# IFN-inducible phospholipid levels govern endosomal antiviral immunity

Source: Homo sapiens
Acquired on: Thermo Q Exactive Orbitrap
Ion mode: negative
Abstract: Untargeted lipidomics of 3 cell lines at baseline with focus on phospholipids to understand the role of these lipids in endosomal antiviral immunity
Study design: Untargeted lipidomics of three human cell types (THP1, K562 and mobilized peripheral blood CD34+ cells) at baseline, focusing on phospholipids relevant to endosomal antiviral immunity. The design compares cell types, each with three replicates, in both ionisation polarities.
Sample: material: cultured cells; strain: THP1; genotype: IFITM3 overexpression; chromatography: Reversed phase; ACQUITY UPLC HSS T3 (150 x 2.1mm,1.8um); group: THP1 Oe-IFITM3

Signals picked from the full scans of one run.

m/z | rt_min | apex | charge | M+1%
197.082 | 0.09 | 4.1e3 | - | -
246.126 | 0.11 | 4.2e3 | - | -
225.114 | 0.12 | 4.1e3 | - | -
172.062 | 0.17 | 4.5e3 | - | -
150.067 | 0.18 | 3.8e4 | - | -
161.083 | 0.18 | 4.7e3 | - | -
255.247 | 0.19 | 5.1e3 | - | -
1265.984 | 0.19 | 4.2e3 | - | -
228.169 | 0.20 | 4.3e3 | - | -
237.136 | 0.27 | 4.4e3 | - | -
150.067 | 0.31 | 4.5e4 | - | -
251.202 | 0.32 | 4.2e3 | - | -
277.168 | 0.32 | 4.2e3 | - | -
318.975 | 0.32 | 5.1e3 | - | -
283.168 | 0.32 | 4.9e3 | - | -
459.920 | 0.33 | 4.2e3 | - | -
177.067 | 0.33 | 4.1e3 | - | -
255.247 | 0.34 | 6.0e3 | - | -
289.168 | 0.35 | 4.8e3 | - | -
241.073 | 0.43 | 4.9e3 | - | -
160.976 | 0.44 | 7.0e3 | - | -
221.082 | 0.46 | 4.6e3 | - | -
164.071 | 0.48 | 4.3e3 | - | -
224.105 | 0.49 | 4.4e3 | - | -
175.958 | 0.49 | 4.1e3 | - | -
239.130 | 0.50 | 4.4e3 | - | -
153.103 | 0.50 | 3.3e4 | - | -
370.924 | 0.50 | 5.3e3 | - | -
212.130 | 0.50 | 4.3e3 | - | -
175.029 | 0.50 | 4.1e3 | - | -
256.201 | 0.50 | 4.1e3 | - | -
180.103 | 0.51 | 4.7e3 | - | -
322.969 | 0.52 | 4.3e3 | - | -
226.120 | 0.52 | 4.2e3 | - | -
271.193 | 0.53 | 4.8e3 | - | -
214.153 | 0.53 | 4.2e3 | - | -
195.078 | 0.54 | 4.9e3 | - | -
213.125 | 0.54 | 4.5e3 | - | -
238.157 | 0.54 | 4.2e3 | - | -
207.125 | 0.54 | 4.1e3 | - | -
